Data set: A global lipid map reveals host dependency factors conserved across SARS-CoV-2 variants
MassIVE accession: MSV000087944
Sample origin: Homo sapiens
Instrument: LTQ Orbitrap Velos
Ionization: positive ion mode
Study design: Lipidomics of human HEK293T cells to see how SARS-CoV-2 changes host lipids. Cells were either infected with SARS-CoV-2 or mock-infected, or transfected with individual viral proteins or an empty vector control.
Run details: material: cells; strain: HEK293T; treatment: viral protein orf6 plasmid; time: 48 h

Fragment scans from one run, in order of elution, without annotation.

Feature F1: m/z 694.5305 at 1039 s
184.0739 100
185.0775 29
186.0782 13

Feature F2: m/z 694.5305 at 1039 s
184.0369 100
185.0403 29
186.0494 14

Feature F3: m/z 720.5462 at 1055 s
184.0739 100
185.0775 26
186.0784 12
720.5457 9

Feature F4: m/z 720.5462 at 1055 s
184.0536 100
185.0619 28
186.0753 11
596.5271 3

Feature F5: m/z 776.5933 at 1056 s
184.0761 23
437.3616 10
455.3690 6
521.5507 6
577.6091 100
591.6884 40
635.6165 11
717.6378 20
718.6479 35
759.6457 7

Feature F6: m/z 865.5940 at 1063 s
678.4547 6
679.7339 18
680.6120 100
764.5513 7
780.5945 23
783.4069 7
791.7853 4
805.6389 10
806.5229 6
847.6846 6

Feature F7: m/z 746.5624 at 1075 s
184.0296 100
185.0055 30
186.1032 10
388.3662 5
622.5452 12
687.6449 4
746.5690 8

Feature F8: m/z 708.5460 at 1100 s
184.0742 100
184.0978 3
185.0777 27
186.0785 12

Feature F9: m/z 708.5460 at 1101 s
184.0263 100
185.0203 29
186.0135 13

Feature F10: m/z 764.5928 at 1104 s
91.0541 4
93.0697 3
104.1073 26
131.0856 3
135.1174 2
184.0738 100
264.2655 2
339.2904 15
623.5040 28
746.5558 4

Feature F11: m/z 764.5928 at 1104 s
184.0959 6
623.5112 100
705.9148 3
706.6624 27
746.5967 12

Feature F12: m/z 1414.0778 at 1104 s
706.5837 65
707.6388 100
708.6167 53
720.6003 10
721.7235 12
722.7555 5
889.6025 3
890.6356 5
891.7614 6
1355.0251 6

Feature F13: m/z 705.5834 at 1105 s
184.0739 100
185.0776 26
186.0786 10

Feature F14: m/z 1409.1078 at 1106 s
685.5829 3
702.9528 7
703.5913 55
706.4871 78
717.5044 3
720.6606 9
886.5535 2
888.2822 7
889.5435 100

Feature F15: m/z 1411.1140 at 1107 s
703.5536 39
704.6010 84
705.6111 35
706.5638 48
707.5364 86
708.5579 44
721.6931 17
889.6871 55
890.6458 100
891.7037 81

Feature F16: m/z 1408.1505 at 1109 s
687.5250 3
702.7351 7
703.6123 66
704.6301 100
705.6852 48
718.6423 4
885.3395 4
886.5780 27
887.6910 63
888.6730 51

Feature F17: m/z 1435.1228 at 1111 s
703.5994 55
717.5778 3
728.5350 4
729.6404 3
732.5903 81
746.6196 9
886.6570 2
914.2135 3
915.6068 100

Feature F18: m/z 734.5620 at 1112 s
184.0283 100
185.0287 26
186.0379 11

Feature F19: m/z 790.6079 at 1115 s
184.0167 87
262.2857 11
524.3179 14
605.4126 33
610.6128 26
628.7142 6
649.6405 68
731.5496 7
732.5887 100
773.5902 4

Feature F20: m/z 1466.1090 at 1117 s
732.5427 67
733.5856 100
734.5751 49
746.5736 8
747.6022 13
748.5839 7
915.6621 3
916.6963 7
917.7172 3
1407.1018 4

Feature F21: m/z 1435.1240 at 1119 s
702.7560 12
703.6334 61
717.5217 6
732.5612 100
733.6654 6
746.6583 11
886.6888 3
915.0972 27
915.7048 88
916.4116 3

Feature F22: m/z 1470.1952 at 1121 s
732.5507 79
733.5913 67
738.6238 65
739.6609 56
746.5823 7
747.5958 7
753.6953 4
914.9790 9
915.6609 93
916.6172 100

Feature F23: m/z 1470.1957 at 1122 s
720.8616 2
732.6129 81
733.5905 3
737.9227 8
738.7172 58
746.6320 9
752.6516 3
915.5913 100
916.4890 4
921.7953 2

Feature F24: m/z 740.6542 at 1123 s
184.0386 100
185.0363 24
186.0961 8
599.4981 10
722.6489 13

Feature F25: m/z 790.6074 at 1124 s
184.0355 96
432.5136 2
506.4662 3
524.4336 8
605.6076 8
649.5427 25
731.9744 6
732.6063 100

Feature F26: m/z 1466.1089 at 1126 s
732.5637 71
733.5778 100
734.5481 59
746.6777 8
747.5817 14
748.6543 9
915.4784 4
916.5940 7
917.6202 3
1407.1473 4

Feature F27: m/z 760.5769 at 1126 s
146.9823 4
184.0741 100
185.0776 23
186.0784 8
577.5651 27
701.5579 9

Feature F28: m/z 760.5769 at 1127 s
184.0304 54
185.0361 11
186.0179 2
577.6849 4
701.5538 100

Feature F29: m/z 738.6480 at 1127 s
184.0615 100
185.0634 18
721.6974 17

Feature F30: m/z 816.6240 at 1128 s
184.0633 7
605.5691 3
630.6815 4
631.6401 19
675.5638 24
755.5316 3
758.4930 100
759.2015 3
799.6972 3
816.6357 4

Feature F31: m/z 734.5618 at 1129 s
184.0478 100
185.0661 27
186.0865 13
350.3664 3
482.5133 4

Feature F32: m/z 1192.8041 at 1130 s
841.5432 24
843.4687 24
897.6351 24
989.7244 53
1007.4254 97
1045.7673 46
1063.4261 93
1101.8529 36
1119.5195 100
1157.8046 22

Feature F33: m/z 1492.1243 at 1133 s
732.6199 59
733.6459 93
734.6454 48
746.7274 11
747.7581 11
758.6276 60
759.6665 100
760.6624 61
773.7144 11
1433.2056 9

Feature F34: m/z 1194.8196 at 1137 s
563.3387 24
619.3882 30
675.4760 47
728.4259 20
729.3511 64
731.5128 63
784.6266 58
785.4422 55
841.0982 100
897.1546 49

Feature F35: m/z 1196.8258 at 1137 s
219.1750 58
563.2293 70
564.2330 100
565.2356 44
619.2932 35
620.2957 60
676.3582 65
677.3612 38
732.4214 69
733.4241 53

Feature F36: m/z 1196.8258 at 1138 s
676.4476 43
729.4445 47
730.3712 65
731.4597 57
732.4987 66
785.3158 70
786.2975 87
841.2901 62
842.2941 100
898.3845 43

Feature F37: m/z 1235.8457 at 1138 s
754.7964 24
755.7179 100
797.6729 23
805.7744 41
919.4930 11
921.7021 19
954.2170 27
957.6784 5
989.6945 18
1123.3934 10

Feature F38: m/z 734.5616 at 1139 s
184.0040 100
185.0179 28
186.0520 11
482.3405 2

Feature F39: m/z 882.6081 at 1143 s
308.0920 32
369.4252 33
478.4037 26
501.4277 31
543.4428 26
600.4659 28
602.5959 26
713.9018 32
822.5415 100
847.7659 25

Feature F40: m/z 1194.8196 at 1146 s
563.2751 23
619.3315 29
675.3995 47
729.1906 72
731.4529 64
784.7042 60
785.4084 51
787.4426 13
840.9214 100
897.2089 37

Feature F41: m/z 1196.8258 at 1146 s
676.3882 50
729.1727 53
730.2454 75
732.4657 67
785.2687 59
786.2582 100
787.2421 57
841.4714 75
842.3417 78
843.3350 51

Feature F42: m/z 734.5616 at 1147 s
184.0229 100
184.9892 30
185.9936 12
734.5520 4

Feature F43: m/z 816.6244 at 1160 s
184.0664 5
631.6507 100
675.6525 22
756.7134 3
757.6119 5
758.7360 15

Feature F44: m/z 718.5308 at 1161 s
575.5530 10
576.5980 15
577.5439 100

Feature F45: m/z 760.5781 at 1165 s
184.0741 100
185.0776 22
186.0785 7

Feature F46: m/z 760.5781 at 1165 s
184.0748 100
185.0789 25
186.0902 8
478.3193 6
506.3494 4
701.6246 4
717.4960 3
760.5882 18

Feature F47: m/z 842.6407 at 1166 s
109.1012 5
146.9823 54
184.0741 31
455.2525 6
637.5209 21
657.5833 5
659.5036 100
701.5525 6
760.4875 22
783.4891 12

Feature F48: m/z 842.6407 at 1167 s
560.4117 2
655.7076 2
657.6307 21
659.6157 11
701.5945 35
760.6057 10
782.9844 30
783.6063 100
784.6418 51

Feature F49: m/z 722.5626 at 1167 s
184.0739 100
185.0775 26
186.0783 11
722.5568 7

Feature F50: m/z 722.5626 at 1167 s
184.0248 100
185.0472 27
186.0643 13
598.5543 12
705.3917 3

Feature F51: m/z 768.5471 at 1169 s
95.0858 3
146.9822 100
184.0739 87
185.0773 5
339.2899 4
340.2933 4
563.5048 43
585.4870 62
627.5269 15
709.4799 24

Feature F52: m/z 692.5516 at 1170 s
184.0740 100
185.0776 25
186.0784 12
692.5590 11

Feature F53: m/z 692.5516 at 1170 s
184.0589 100
185.0787 30
186.0512 12
451.3387 4
452.4215 4
481.5332 2
551.6243 2

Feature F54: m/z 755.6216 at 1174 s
184.0027 100
184.9928 20
186.0118 6
571.5712 2
572.4813 4
695.4692 11
696.4661 20

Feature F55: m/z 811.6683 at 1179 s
184.0592 100
185.1356 33
186.1244 14
207.9879 8
605.7287 9
714.7019 11
752.6917 20
753.7314 95
769.6729 11
794.6165 12

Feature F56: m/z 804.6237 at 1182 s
183.9896 10
605.5713 40
619.5688 39
631.5942 3
663.5559 52
676.5555 4
745.5829 10
746.6154 100
760.9210 3
774.5946 3

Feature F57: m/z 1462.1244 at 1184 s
716.4932 99
717.2213 2
730.5394 12
746.5272 100
760.5489 13
769.4873 4
899.4352 5
929.5254 9
1403.1786 5

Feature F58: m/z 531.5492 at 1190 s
105.0015 6
134.9481 3
229.0638 2
259.3127 14
271.3135 100
289.3241 26
324.0090 3
355.7166 3
383.1478 2
505.5008 2

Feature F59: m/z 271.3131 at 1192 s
70.0716 29
80.0861 17
87.9995 81
99.1139 10
122.9425 82
135.1697 22
197.2504 25
208.0588 46
209.1902 100
253.1853 66

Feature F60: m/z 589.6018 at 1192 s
177.1902 6
251.2218 14
253.1977 10
265.2161 12
339.3936 10
513.5517 43
523.3494 7
531.6162 100
557.3348 5
571.5100 8
